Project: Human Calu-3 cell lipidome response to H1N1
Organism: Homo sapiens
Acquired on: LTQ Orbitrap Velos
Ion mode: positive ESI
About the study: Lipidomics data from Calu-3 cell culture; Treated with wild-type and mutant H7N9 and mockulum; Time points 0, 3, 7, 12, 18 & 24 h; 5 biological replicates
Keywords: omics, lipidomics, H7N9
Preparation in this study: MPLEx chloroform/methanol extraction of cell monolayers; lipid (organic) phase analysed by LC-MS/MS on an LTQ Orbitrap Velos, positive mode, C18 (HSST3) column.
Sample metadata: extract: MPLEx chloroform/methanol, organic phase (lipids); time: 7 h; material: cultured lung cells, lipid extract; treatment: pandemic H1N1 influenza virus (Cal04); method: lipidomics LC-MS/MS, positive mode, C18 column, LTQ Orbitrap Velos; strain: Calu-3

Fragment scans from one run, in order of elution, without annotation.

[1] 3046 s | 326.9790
large (over 15%) at m/z 326.9803.
small (up to 15%) at m/z 310.9584 311.9565.

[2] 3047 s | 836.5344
large (over 15%) at m/z 184.1131 651.6910 738.6980 818.7389.
small (up to 15%) at m/z 388.4329 453.4701 554.3667 653.7087 677.2781 707.9139 777.7958 791.4563 816.9047 819.6075.

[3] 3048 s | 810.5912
large (over 15%) at m/z 184.0131 482.4851 596.6262 625.5804 751.6049 792.6500.
small (up to 15%) at m/z 207.9719 313.2967 490.3919 508.4437 595.5338 678.6726 723.6552 793.5522.

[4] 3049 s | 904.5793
large (over 15%) at m/z 265.0481 335.2664 356.1965 565.5610 648.3290 650.3148 672.9522 720.7148 721.5676 768.6014 772.4441 885.6847 886.7979 887.7291.

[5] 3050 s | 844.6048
large (over 15%) at m/z 264.2649.
small (up to 15%) at m/z 97.0272 127.0373 145.0476 184.0708 252.2653 256.2602 266.2805 282.2752 490.4912 502.4910 504.5066 520.5013 844.6037.

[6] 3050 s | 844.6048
large (over 15%) at m/z 264.2389 502.5295 504.5643 520.5505.
small (up to 15%) at m/z 252.2505 282.2417 490.5397 682.6169 826.7307.

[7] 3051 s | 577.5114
large (over 15%) at m/z 95.0844 97.1000 109.0998 111.1153 121.0996 123.1152 135.1150 265.2489 577.5109.
small (up to 15%) at m/z 93.0687 107.0842 137.1306 149.1304 239.2332.

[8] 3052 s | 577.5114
large (over 15%) at m/z 237.2120 239.1865 247.2041 265.2493 321.2520 341.3693 503.5720.
small (up to 15%) at m/z 135.1217 149.1152 266.2026 267.2569 285.1791 504.4475 521.6359.

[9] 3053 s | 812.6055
large (over 15%) at m/z 184.1265 508.5503 714.5779 753.6619 794.6290.
small (up to 15%) at m/z 185.0475 207.9782 483.4929 485.4326 544.3649 627.6703 725.5999 752.5336 795.6617.

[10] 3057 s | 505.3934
large (over 15%) at m/z 256.2530 281.2961 395.4032 450.2928 487.3592.

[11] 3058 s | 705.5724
large (over 15%) at m/z 184.0706 185.0742.
small (up to 15%) at m/z 104.1057 124.9982 186.0749.

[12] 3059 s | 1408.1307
large (over 15%) at m/z 703.6290 704.6130 705.6018 886.6542 887.6995 888.6769.
small (up to 15%) at m/z 367.2068 685.6028 686.6409 717.6003 718.6124 719.7236 806.7966 807.7394.

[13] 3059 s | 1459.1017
large (over 15%) at m/z 703.5925 756.5757 939.6603.
small (up to 15%) at m/z 685.6860 704.6956 717.6315 770.7277 859.8324 886.7269 937.6389 938.6147 940.8573 1400.1659 1440.9768.

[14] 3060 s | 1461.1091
large (over 15%) at m/z 703.5977 704.6090 756.5811 757.6041 939.6714 940.6606 941.6465.
small (up to 15%) at m/z 705.5808 717.6832 718.6455 758.6050 770.6324 771.7131 1401.2130.

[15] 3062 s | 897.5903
large (over 15%) at m/z 505.3999 637.5376 780.5402 838.6984 879.7996.
small (up to 15%) at m/z 388.2944 528.3535 537.4890 604.4798 655.6420 712.7255 714.6556 829.7020 837.6598.

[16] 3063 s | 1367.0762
large (over 15%) at m/z 664.5800 703.6402 847.6375.
small (up to 15%) at m/z 678.6072 685.6113 717.7017 767.6915 788.7223 886.7645 1308.1393.

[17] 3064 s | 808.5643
large (over 15%) at m/z 184.0222 185.0482.
small (up to 15%) at m/z 186.0253 464.4017 482.4499 521.5661 528.3990 537.1910 625.6241 649.3967 650.7041 666.4753 771.2870 790.4064.

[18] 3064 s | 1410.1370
large (over 15%) at m/z 184.0707 185.0742.
small (up to 15%) at m/z 98.9829 104.1057 124.9983 186.0749 187.0785.

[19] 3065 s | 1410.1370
large (over 15%) at m/z 703.6340 704.6340 705.6424 706.6231 707.6530 887.7080 888.6896 889.6926 890.6960.
small (up to 15%) at m/z 687.6063 688.5970 719.7039 720.6625 886.7135.

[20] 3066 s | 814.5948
large (over 15%) at m/z 184.0156 645.8380 673.8289 716.5587 755.5242 796.6725.
small (up to 15%) at m/z 348.3440 502.4928 508.5751 509.4449 574.4550 648.6143 754.6785 797.7528.

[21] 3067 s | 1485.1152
large (over 15%) at m/z 703.5936 782.6009 964.7041 965.6639.
small (up to 15%) at m/z 685.6515 704.6200 705.7039 717.7056 780.6585 781.6718 796.6858 906.5918 963.6647 966.4658.

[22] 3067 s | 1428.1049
large (over 15%) at m/z 542.4830 543.4855 666.4735 667.4777 725.5455 726.5497.
small (up to 15%) at m/z 146.9796 184.0705 198.0863 502.4946 520.4976 521.5084 1260.5574 1268.7438.

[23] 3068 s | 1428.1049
large (over 15%) at m/z 542.5195 666.5210 725.5693 726.5842.
small (up to 15%) at m/z 543.5294 667.5599 717.6938 718.7101 727.2507 908.7474 909.7300.

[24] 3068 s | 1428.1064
large (over 15%) at m/z 146.9796 542.4827 666.4730.
small (up to 15%) at m/z 184.0700 198.0858 280.2591 502.4905 520.5031 725.5468.

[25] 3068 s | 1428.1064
large (over 15%) at m/z 542.5097 666.5416 725.5861.
small (up to 15%) at m/z 717.7256 726.2027 726.8197 908.7334 1075.7656.

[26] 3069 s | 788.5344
large (over 15%) at m/z 184.0145 603.6156 647.5547 770.6621.
small (up to 15%) at m/z 185.0740 361.2698 522.5925 550.4871 587.6669 690.7463 728.8872 729.6877 752.6074 779.2743.

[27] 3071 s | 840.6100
large (over 15%) at m/z 184.1429 627.7373 655.6204 692.4713 728.5148 742.9128 781.7322 822.7476.
small (up to 15%) at m/z 633.4613 699.7406 715.5927 766.6531 779.3579 823.8108.

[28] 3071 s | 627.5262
large (over 15%) at m/z 91.0531 93.0688 95.0844 97.1000 105.0685 109.0998 119.0841 121.0996 123.1151 133.0994 203.1762 341.3005 627.5240.
small (up to 15%) at m/z 264.2651.

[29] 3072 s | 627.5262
large (over 15%) at m/z 341.3210.
small (up to 15%) at m/z 185.2031 203.1463 205.0808 265.3262 267.1800 269.2123 287.1920 325.1953 343.3383 395.3618 502.4267 503.5587 611.5884.

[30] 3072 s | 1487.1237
large (over 15%) at m/z 703.6382 704.6483 782.6437 783.6396 784.6370 965.7322 966.7041 967.6820.
small (up to 15%) at m/z 685.6133 705.7342 718.7436 796.6697 797.6642 886.7009.
